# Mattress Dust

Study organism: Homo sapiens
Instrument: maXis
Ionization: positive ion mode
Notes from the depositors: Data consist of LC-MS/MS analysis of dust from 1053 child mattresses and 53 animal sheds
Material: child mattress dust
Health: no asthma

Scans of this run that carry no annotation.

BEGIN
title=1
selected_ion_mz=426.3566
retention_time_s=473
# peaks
322.3085/999
323.3127/225
307.2624/210
308.2682/61
426.3542/53
END

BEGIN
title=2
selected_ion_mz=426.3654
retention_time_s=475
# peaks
322.3098/999
323.3122/272
307.2619/130
308.2653/43
324.3163/42
END

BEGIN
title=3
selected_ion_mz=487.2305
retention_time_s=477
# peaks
487.2296/999
367.2780/92
419.1770/84
142.9375/66
383.1539/56
407.2684/51
365.1480/50
437.1852/47
363.2467/45
401.1666/43
319.2252/36
END

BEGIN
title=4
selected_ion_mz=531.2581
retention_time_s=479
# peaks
531.2561/999
411.3066/115
142.9357/69
412.3064/54
451.2967/47
363.2378/39
END

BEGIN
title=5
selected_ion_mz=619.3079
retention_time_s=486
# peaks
619.3089/999
499.3590/92
500.3623/47
END

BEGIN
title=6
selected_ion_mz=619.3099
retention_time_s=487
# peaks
619.3099/999
499.3559/80
617.3620/37
END

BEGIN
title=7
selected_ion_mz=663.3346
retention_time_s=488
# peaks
663.3348/999
543.3891/60
END

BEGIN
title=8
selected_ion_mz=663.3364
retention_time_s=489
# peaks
663.3364/999
543.3912/59
544.3830/27
563.4019/26
END

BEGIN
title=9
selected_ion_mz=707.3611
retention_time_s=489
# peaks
707.3608/999
607.4357/30
587.4183/25
END

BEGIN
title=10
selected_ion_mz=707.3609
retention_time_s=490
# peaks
707.3602/999
587.4089/45
END

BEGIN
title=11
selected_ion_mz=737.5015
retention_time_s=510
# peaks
737.5007/999
END

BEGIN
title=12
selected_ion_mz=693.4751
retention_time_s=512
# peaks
693.4728/999
END

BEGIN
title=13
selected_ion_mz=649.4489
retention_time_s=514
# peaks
649.4500/999
133.0804/11
END

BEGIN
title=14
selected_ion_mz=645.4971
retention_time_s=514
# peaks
133.0846/999
177.1107/555
301.2676/438
178.1127/422
257.2493/419
628.4644/400
END

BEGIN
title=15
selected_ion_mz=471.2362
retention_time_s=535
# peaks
471.2345/999
142.9369/187
391.2808/67
144.9352/56
END

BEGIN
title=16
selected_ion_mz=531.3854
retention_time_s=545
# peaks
531.3854/999
311.2885/18
END

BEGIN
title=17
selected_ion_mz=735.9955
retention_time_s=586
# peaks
133.0853/999
144.0766/537
177.1112/469
188.1024/384
166.0896/370
134.0917/341
333.1922/232
210.1115/227
221.1404/222
232.1261/196
END

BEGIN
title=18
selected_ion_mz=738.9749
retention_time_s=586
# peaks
738.9745/999
177.1122/146
144.0735/99
166.0870/91
188.1011/84
133.0830/82
254.1470/59
421.2390/57
END

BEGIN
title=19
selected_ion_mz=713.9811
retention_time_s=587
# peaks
166.0882/999
333.1891/893
133.0844/851
177.1109/838
188.1045/829
144.0770/779
134.0889/435
377.2148/403
155.0938/352
102.0683/326
210.1134/326
221.1389/286
457.3275/281
END

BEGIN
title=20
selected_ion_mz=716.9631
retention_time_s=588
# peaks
716.9586/999
144.0736/154
133.0869/67
333.1862/63
166.0884/55
188.0997/52
422.2511/50
177.1133/46
END

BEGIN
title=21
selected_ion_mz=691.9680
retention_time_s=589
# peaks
144.0754/999
177.1117/984
133.0856/933
166.0881/904
188.1006/569
333.1880/508
375.1867/430
421.2411/404
471.3297/370
427.2972/364
344.2568/361
155.1006/332
122.0616/329
385.2471/329
232.1279/326
377.2174/309
221.1369/303
END

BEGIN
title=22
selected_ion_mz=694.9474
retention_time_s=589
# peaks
694.9493/999
177.1131/147
166.0893/115
133.0862/94
144.0740/91
333.1822/90
692.4990/80
377.2137/67
691.5023/57
221.1332/53
210.1181/42
END

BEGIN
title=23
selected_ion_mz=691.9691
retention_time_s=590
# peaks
177.1107/999
133.0846/980
166.0906/758
377.2157/733
144.0755/727
188.1018/481
221.1383/450
378.2155/424
210.1131/348
END

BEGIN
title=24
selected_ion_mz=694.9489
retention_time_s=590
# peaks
694.9492/999
166.0872/93
377.2197/61
691.4987/61
133.0869/57
144.0768/52
END

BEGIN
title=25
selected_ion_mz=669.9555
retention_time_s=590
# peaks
177.1122/999
144.0756/763
188.1019/640
421.2355/547
133.0853/534
166.0884/534
210.1139/390
146.0923/313
333.1866/307
377.2101/295
221.1384/263
232.1284/243
265.1695/216
322.2325/193
289.1587/191
102.0636/189
657.3724/189
END

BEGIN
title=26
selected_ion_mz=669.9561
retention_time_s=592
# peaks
133.0850/999
144.0749/696
166.0876/385
177.1120/371
377.2119/255
188.1019/210
333.1890/210
421.2337/188
413.2793/185
613.3472/175
155.0967/169
375.1986/160
221.1389/140
232.1306/136
378.2173/131
210.1183/125
124.0793/104
END

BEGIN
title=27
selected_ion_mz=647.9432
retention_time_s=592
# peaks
144.0769/999
177.1107/745
133.0846/673
377.2122/560
166.0891/483
421.2439/412
188.1017/389
333.1825/354
221.1395/327
427.3058/182
459.2842/182
124.0839/177
END

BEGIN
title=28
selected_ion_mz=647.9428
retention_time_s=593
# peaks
177.1100/999
133.0839/824
144.0769/823
166.0878/637
421.2366/356
377.2150/335
221.1359/310
333.1868/299
254.1337/276
457.3084/218
175.0972/184
210.1126/183
331.1727/179
441.3221/178
399.2644/176
639.3501/165
124.0773/156
385.2558/152
471.3328/152
102.0641/151
375.1957/148
455.3338/148
END

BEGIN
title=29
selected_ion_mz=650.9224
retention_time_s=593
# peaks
650.9219/999
144.0755/80
333.1898/52
377.2213/52
133.0856/49
177.1112/47
647.4753/43
648.4731/37
166.0874/33
265.1613/30
210.1123/26
486.3375/23
END

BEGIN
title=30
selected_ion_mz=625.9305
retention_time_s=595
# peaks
133.0848/999
166.0902/626
177.1118/511
144.0769/499
421.2351/452
333.1883/387
377.2129/315
188.1046/285
419.2219/269
289.1601/247
463.2490/242
378.2187/232
210.1166/210
221.1361/207
102.0637/205
422.2419/201
146.0886/185
485.3346/177
334.1883/169
122.0629/157
499.3641/155
399.2701/149
457.3190/149
413.2834/145
441.3155/143
313.3113/141
471.3277/135
134.0874/134
END
